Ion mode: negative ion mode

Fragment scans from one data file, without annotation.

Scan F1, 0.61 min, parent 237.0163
59.0108 22
64.0042 100
65.0138 47
65.9972 6
83.0081 4
89.0081 3
90.0063 3
91.9991 12
93.0044 4
99.0139 3
105.0074 4
115.0248 3
119.0193 20
130.0404 4
140.0195 4
156.0196 3
167.0305 3
183.0434 3

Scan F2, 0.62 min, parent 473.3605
80.9138 20
96.9560 17
255.2371 17
267.1221 100
279.1274 17
293.1741 40
337.1896 20
429.3322 17

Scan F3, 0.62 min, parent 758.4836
364.0171 1
604.6244 1
671.3811 1
673.4985 58
698.5557 1
730.4421 3
756.0839 1
758.4853 100

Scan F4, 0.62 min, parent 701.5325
211.0129 11
283.1126 2
489.2657 1
673.4742 1
673.5069 17
699.3135 2
701.5340 100

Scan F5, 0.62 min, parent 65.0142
64.0032 100
64.0066 49
64.0110 49
64.9857 49
65.0072 49
65.0095 49
65.0128 49
65.0151 49
65.0174 49

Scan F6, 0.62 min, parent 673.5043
645.4665 1
673.5069 100

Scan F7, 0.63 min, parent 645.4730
96.9588 1
645.4736 100

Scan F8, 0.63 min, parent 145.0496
60.9906 16
64.0062 11
65.0137 100
66.0016 16
88.0142 5
90.0103 11
130.0343 5

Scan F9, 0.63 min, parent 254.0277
41.0013 7
55.0135 4
59.0109 15
61.9844 7
64.0189 38
65.0117 15
65.9974 100
81.0161 7
82.0270 73
83.0134 11
92.0101 7
92.0519 4
94.0276 15
99.0086 7
106.0280 3
109.0132 23
110.0204 11
120.0166 4
126.8922 4
126.8970 18
131.0603 15
136.0017 54
136.0393 11
140.0316 7
148.0134 3
152.0293 7
157.0277 4
164.0310 4
182.0375 11
189.0181 3

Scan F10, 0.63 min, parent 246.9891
59.0097 5
68.9950 2
108.0161 17
131.0550 7
152.0028 2
159.0872 2
167.0304 100

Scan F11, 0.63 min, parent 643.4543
295.1715 17
321.2047 100
325.1696 17
349.2419 20
358.8854 17
571.4463 17
617.4286 40

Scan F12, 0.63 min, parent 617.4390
96.9574 2
317.9193 1
615.4996 1
617.4434 100

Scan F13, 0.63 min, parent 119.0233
40.0191 2
41.0022 2
50.0009 7
59.0120 100
65.9985 4
68.0128 3
76.9663 6

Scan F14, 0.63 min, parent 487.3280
96.9547 2
96.9575 6
282.1102 2
311.1663 2
321.2099 52
485.7529 2
487.3312 100

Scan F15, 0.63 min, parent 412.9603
59.0122 6
96.9590 42
118.9892 10
168.9897 51
218.9863 24
293.1766 100

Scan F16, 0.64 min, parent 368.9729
59.0122 33
91.0586 9
98.9669 11
118.9908 22
146.9622 11
165.0245 11
165.0479 11
168.9861 54
215.1457 9
261.1460 9
307.2754 11
309.1696 11
321.1996 22
321.2122 100
323.1740 9
351.2899 9

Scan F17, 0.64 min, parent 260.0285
65.0117 17
89.0123 7
101.0108 98
105.0077 22
116.0204 10
117.0048 97
128.0200 7
130.0152 3
131.0555 7
132.0178 17
140.0183 7
142.0025 7
143.0108 7
144.0142 49
144.9924 7
158.0297 14
170.0236 3
170.0291 7
172.0088 100
172.9983 25
186.0210 3
186.0268 14
198.0269 10
200.0061 82
206.0311 7
216.9771 3
245.0374 3
260.0295 7

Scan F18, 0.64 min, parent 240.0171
40.0191 3
59.0110 66
61.9855 7
65.9974 100
67.0042 11
68.0117 63
71.0107 3
80.0140 3
83.0122 8
89.0229 7
94.9974 7
110.0219 7
120.0075 3
124.0040 8
144.1153 3
170.0345 3
224.0206 8
224.0332 7

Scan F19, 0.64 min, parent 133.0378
40.0182 22
41.9982 4
50.0009 100
59.0110 13
64.0055 13
65.0095 17
68.0094 4
71.0095 9
73.0252 17
77.0119 4
89.0110 75
90.0212 40
91.0277 56

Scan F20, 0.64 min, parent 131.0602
41.0139 10
49.9999 7
64.0055 10
65.0095 7
68.9964 7
89.0110 100
90.0052 13

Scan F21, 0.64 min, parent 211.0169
131.0587 100

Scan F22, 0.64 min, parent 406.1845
61.9923 3
96.9617 7
321.2122 100
322.2213 3

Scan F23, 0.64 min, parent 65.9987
65.9974 100

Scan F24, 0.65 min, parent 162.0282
41.9964 100
64.0167 25
92.0128 13
135.0135 29

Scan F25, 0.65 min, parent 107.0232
64.0043 100
65.0129 46

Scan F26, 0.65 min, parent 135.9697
41.0040 11
58.0300 10
61.9844 11
64.0178 22
65.9962 55
68.0140 11
77.9666 11
79.9563 77
80.9618 70
95.9488 11
105.9558 44
109.9336 11
135.9657 100

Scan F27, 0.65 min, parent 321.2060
96.9575 63
321.2074 100

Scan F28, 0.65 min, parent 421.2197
80.9618 100
337.2003 2
421.2200 14

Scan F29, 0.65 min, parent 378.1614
61.9855 6
96.9559 9
293.1738 100
294.1764 3

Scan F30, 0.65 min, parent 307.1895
79.9524 6
80.9124 5
83.9915 24
96.9572 100
147.0536 5
171.1390 5
177.0179 6
206.0930 6
219.1103 5
223.9780 12
246.1008 5
261.0456 5
272.9846 6
307.1935 30

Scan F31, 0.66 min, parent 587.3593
265.1494 26
293.1792 100
321.2099 34

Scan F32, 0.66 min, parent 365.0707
59.0107 5
59.0128 9
79.9599 2
80.9654 15
96.9546 5
96.9588 22
98.9514 5
99.9223 5
100.9332 27
116.9275 100
177.0302 2
180.8890 38
265.1507 9
267.1466 5
269.2559 7
283.2511 2
283.2581 5
309.1715 9

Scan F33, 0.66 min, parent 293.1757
96.9575 100
293.1768 70

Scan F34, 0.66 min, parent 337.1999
79.9550 2
96.9561 20
122.9704 1
337.2029 100

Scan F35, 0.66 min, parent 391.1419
59.0155 3
79.9603 3
96.9604 100
293.1768 47
309.1722 4
321.2099 6

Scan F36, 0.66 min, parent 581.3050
365.3360 100

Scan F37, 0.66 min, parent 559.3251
96.9586 2
265.1465 86
293.1761 100

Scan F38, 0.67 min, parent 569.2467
265.1465 100
569.2541 3

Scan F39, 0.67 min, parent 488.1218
59.0098 9
59.0130 9
184.1157 8
223.9759 26
240.0462 9
240.0483 9
265.1463 35
303.9292 8
319.9027 9
353.1956 9
408.1424 9
408.1622 35
473.2690 100

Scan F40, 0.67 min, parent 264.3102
79.9591 4
96.9632 100
178.0599 2
